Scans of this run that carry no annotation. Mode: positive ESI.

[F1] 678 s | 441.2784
```
109.1332|7
137.1312|10
186.1628|9
216.1236|7
223.1712|7
246.2216|9
270.1200|8
289.2590|7
315.3008|7
331.3402|7
371.3447|9
371.4171|7
397.4775|8
399.4324|9
411.4040|9
421.4330|7
438.4490|21
438.7145|88
439.4005|12
439.4449|14
439.4874|9
439.7177|100
```

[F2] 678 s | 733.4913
```
159.2015|40
201.1771|46
227.0600|100
353.4184|56
363.0936|52
381.4584|38
399.3528|39
407.4729|53
431.1268|48
481.4949|44
532.7207|40
532.8264|40
630.8786|40
633.6917|44
712.9091|52
713.9136|52
715.1348|45
729.7874|44
729.8501|41
730.8063|54
731.1700|40
731.8530|64
```

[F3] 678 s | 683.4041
```
117.1223|62
224.2818|59
244.2391|59
268.2551|64
269.1361|60
302.2841|62
302.3499|79
404.4568|67
500.6623|62
550.7487|66
552.6083|64
592.7011|77
597.6204|60
601.7980|62
613.6350|93
616.7918|67
629.1249|62
641.9261|60
651.7424|75
680.9681|62
681.7357|67
681.8947|100
```

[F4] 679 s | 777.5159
```
217.0260|33
495.5321|76
496.5360|49
773.8819|53
773.9661|97
774.8911|61
774.9668|100
775.2318|33
775.8312|60
775.9017|34
775.9641|35
```

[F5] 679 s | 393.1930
```
149.0941|100
159.0474|78
215.1240|54
227.0569|92
297.7745|55
323.1270|59
331.3803|49
375.2635|55
390.3782|45
390.4136|59
390.4542|65
391.2990|46
391.3607|58
391.3850|71
391.4512|38
```

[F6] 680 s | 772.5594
```
105.1261|43
107.1378|40
109.0875|42
159.0383|49
195.2223|37
199.1805|38
209.2237|40
227.0592|92
320.2993|46
363.0992|100
431.1185|79
499.1556|48
500.1505|46
526.6189|38
572.7034|40
636.7374|41
637.7260|64
691.7635|54
769.9856|48
770.8317|43
770.9043|38
770.9774|45
```

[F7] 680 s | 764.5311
```
149.1702|41
173.1606|46
184.9779|42
191.2461|53
318.3287|44
354.2948|42
359.3900|50
361.3474|45
368.1523|46
495.5403|41
511.5984|46
537.6146|58
543.5308|43
573.7137|41
602.8536|42
617.7090|42
694.8140|41
728.6985|41
730.8724|73
760.8235|41
761.9305|100
762.9216|68
```

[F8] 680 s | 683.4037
```
159.0459|70
178.2024|53
242.2275|56
248.2813|52
273.2930|51
274.3108|49
310.3178|61
386.3925|49
423.4707|51
433.4500|59
496.5334|53
525.5505|56
550.7433|100
597.6354|53
613.6322|80
672.1614|59
679.7252|49
679.9092|55
680.8071|65
680.8510|67
681.7542|48
681.7902|78
```

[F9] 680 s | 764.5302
```
121.1285|71
130.0525|86
163.1896|74
169.1683|72
227.0587|97
245.2233|69
265.0892|71
275.3371|86
321.3940|72
398.3513|74
423.4585|86
477.5435|75
503.5396|91
509.5519|75
542.7191|69
550.7572|100
551.6218|72
587.6095|74
700.8981|69
761.7553|77
761.9456|94
763.0104|74
```

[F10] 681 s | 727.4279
```
143.0089|43
163.1918|43
189.2199|43
252.9915|37
279.2950|39
335.4100|37
340.4204|48
381.4470|59
396.1732|36
399.4685|39
447.4319|40
457.0550|40
535.5281|83
536.5295|42
545.7351|36
660.8710|39
685.7707|98
687.7750|37
723.8410|38
724.8548|67
724.9980|43
725.7594|100
```

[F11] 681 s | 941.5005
```
159.0409|47
227.0615|51
257.2626|46
514.4814|71
522.8568|46
537.4823|54
540.4622|92
551.4939|52
555.4659|47
558.4979|60
567.1550|46
585.5349|80
627.5718|75
639.7265|56
640.7196|68
645.7378|50
673.5850|78
742.2158|59
831.9007|100
922.0838|57
938.0846|51
939.1260|54
```

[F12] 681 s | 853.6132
```
123.1436|31
227.0584|43
292.3363|30
438.7229|29
441.5132|39
585.7333|100
586.7367|44
587.7422|28
599.7151|39
600.7197|30
648.7463|30
720.1931|31
747.8678|41
748.8636|40
784.9737|42
785.9756|29
850.9620|42
851.0405|44
851.1246|34
851.8425|31
851.9333|30
852.0031|33
```

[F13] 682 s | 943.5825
```
121.1262|28
139.1056|29
159.0454|28
244.0617|28
347.3189|26
500.4584|29
522.8484|30
523.8402|41
527.4981|27
557.4777|32
558.4930|55
603.8016|29
639.7160|46
643.5587|47
644.5694|41
661.5897|32
745.9127|30
854.0195|27
925.9943|34
940.0791|34
941.1577|47
941.9892|100
```

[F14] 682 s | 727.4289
```
135.1811|56
165.1698|54
179.1841|46
187.2371|50
207.2415|46
253.2900|50
257.2177|47
260.2819|47
323.0408|72
328.3936|54
402.3297|46
475.5486|55
534.6335|50
544.5657|47
545.7147|81
556.7358|50
563.7339|61
624.7636|54
686.7709|48
707.8527|74
724.8529|100
725.7499|65
```

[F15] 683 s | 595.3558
```
113.1115|26
125.1202|25
214.2547|23
227.0580|27
249.1412|24
253.9970|23
280.2969|22
335.3816|24
363.0921|36
377.3871|23
435.4079|26
465.5525|24
525.5399|100
538.8394|24
555.6210|27
557.2880|25
591.8822|23
592.7057|28
592.7399|38
592.9481|24
593.6614|35
593.8302|51
```

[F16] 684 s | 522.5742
```
121.1613|72
145.1784|84
211.0993|65
321.0171|68
321.2975|66
339.3413|63
385.3288|69
389.0577|65
451.4618|69
453.3840|79
455.5214|76
456.5429|68
468.7063|72
472.5583|63
479.7687|87
481.4793|68
507.4509|68
519.6199|65
520.0704|82
520.6456|84
520.7975|72
520.8303|100
```

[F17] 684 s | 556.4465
```
151.1973|52
201.0586|50
227.0591|41
286.0854|52
303.3747|100
305.2992|55
436.7175|40
465.7332|40
472.4847|44
485.6728|51
499.5718|66
508.7883|39
513.6082|41
515.5905|52
522.8113|44
537.7728|39
551.6495|41
553.6382|64
553.8444|50
553.8806|43
554.6460|86
554.8901|45
```

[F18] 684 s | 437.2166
```
149.0948|51
161.2121|43
184.9780|73
199.1888|37
203.2038|44
233.0923|51
234.0902|35
243.1640|50
253.0008|49
302.3223|35
351.2791|55
370.4358|38
371.3386|40
372.3385|41
378.7032|40
389.0577|43
399.3808|41
405.8713|42
434.4103|31
434.4975|100
435.5110|49
```

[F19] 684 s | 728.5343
```
228.0794|54
319.0251|48
349.3529|59
357.0728|50
403.4567|48
479.5463|78
523.3713|46
545.7167|58
546.7946|69
556.7480|46
563.7454|49
654.6221|49
661.8812|55
685.7780|65
687.6647|50
699.8599|56
707.8442|100
708.9206|69
725.7116|70
725.7740|46
725.8081|84
727.0192|59
```

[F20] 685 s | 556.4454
```
99.0923|44
119.1431|41
135.0692|44
138.1659|45
143.0113|38
203.2153|39
215.0628|43
285.0865|43
295.2552|48
303.3721|39
327.3920|47
335.6809|42
353.0631|43
359.3183|43
508.7834|100
520.8337|38
553.6503|40
553.7090|44
553.8936|38
553.9479|38
554.6362|65
554.7915|38
```

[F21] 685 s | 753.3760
```
653.6306|2
654.6356|3
693.6812|7
694.6867|6
695.6824|5
696.6904|3
705.8310|5
709.7222|100
710.7264|60
711.7245|91
712.7260|36
713.7285|10
749.8771|5
750.8881|3
751.7734|2
```

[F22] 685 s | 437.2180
```
151.1460|48
178.0723|40
179.2297|51
184.9765|52
213.7599|71
253.0021|52
271.3025|43
301.1261|57
301.3162|40
303.3028|39
315.3030|51
321.0152|38
321.3083|52
339.3086|51
348.3514|53
371.3428|45
375.4372|100
434.4964|64
435.3724|39
435.4456|73
435.5018|81
```

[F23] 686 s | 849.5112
```
145.1234|17
159.0444|18
174.2126|17
227.0637|38
329.3651|19
545.5710|100
546.5739|48
563.7473|16
585.7264|17
586.7364|16
597.7112|23
599.7152|25
741.8093|17
780.9408|15
781.9146|20
784.7559|16
784.9581|16
839.3513|16
846.0677|17
847.1222|18
847.9042|38
847.9860|25
```

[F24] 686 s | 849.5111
```
185.1330|18
185.2296|20
227.0570|25
237.2682|18
253.3028|17
291.3381|24
293.3120|26
306.2633|17
322.0257|18
331.3547|21
334.1070|27
519.5483|17
545.5705|100
546.5771|51
547.5732|23
575.6985|17
585.7274|26
667.9049|21
709.4767|19
780.9012|20
845.9888|18
846.0333|24
```

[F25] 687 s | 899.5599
```
185.2025|24
198.0683|22
227.0608|32
346.7072|20
363.1012|25
379.2572|19
455.5284|24
474.4727|20
562.6296|20
595.6722|58
623.5056|20
675.6644|82
747.8684|30
764.9303|100
765.9250|23
787.8562|84
788.8596|40
837.0339|20
842.9587|24
896.1334|28
896.9199|20
897.0331|20
```

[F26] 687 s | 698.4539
```
110.0793|38
159.0383|60
159.1438|38
227.0600|84
271.2100|40
363.1006|73
431.1161|64
447.4526|43
469.4997|40
499.1394|59
548.7219|39
555.8605|38
562.7562|40
567.1581|100
585.7142|37
589.7148|43
635.1857|49
635.9987|48
643.0462|40
676.8447|37
695.8242|36
695.8828|37
```

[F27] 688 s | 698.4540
```
129.1550|24
148.9999|25
165.1713|33
227.0632|99
250.2327|26
283.2809|26
402.3976|25
427.3378|24
431.1219|75
435.4868|25
447.5114|33
567.1569|100
634.7153|34
649.8227|28
662.2117|28
675.1677|30
683.8903|27
695.6741|25
695.8015|54
696.3410|43
696.7778|25
696.8485|54
```

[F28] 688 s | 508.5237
```
165.0996|50
183.1952|39
184.9804|38
199.1971|45
207.1985|37
207.2472|43
227.0627|50
232.2451|38
243.2383|57
266.1011|36
292.6815|45
318.3107|38
371.3400|37
418.4469|35
427.1156|100
437.4516|59
441.5192|43
457.8664|42
471.3472|53
505.7750|36
506.0257|38
506.5491|77
```

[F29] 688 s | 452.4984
```
187.1254|37
253.1918|44
257.2240|42
293.2710|43
315.3415|46
319.3734|42
323.2699|43
327.2403|47
329.2744|54
367.7586|47
382.3413|39
395.4045|42
413.4590|100
419.9630|40
435.4411|41
437.6746|48
447.4777|40
449.4294|53
449.5035|37
450.4678|40
450.7174|42
```

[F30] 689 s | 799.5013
```
159.0470|44
164.9973|29
185.2242|29
187.2425|29
217.0316|29
227.0586|100
233.0223|28
233.1925|33
243.1997|36
253.9970|37
266.1011|27
365.3196|29
475.5745|27
519.4212|37
527.3907|30
545.5726|33
625.8239|38
660.7527|32
714.7300|56
735.8916|32
797.8391|28
797.9322|84
```

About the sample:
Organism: Cyanobacteria
Mass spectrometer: maXis
Preparation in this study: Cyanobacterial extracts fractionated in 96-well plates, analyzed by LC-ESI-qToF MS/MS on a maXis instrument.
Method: LC-ESI-qToF MS/MS, maXis
Project: Cyanobacteria
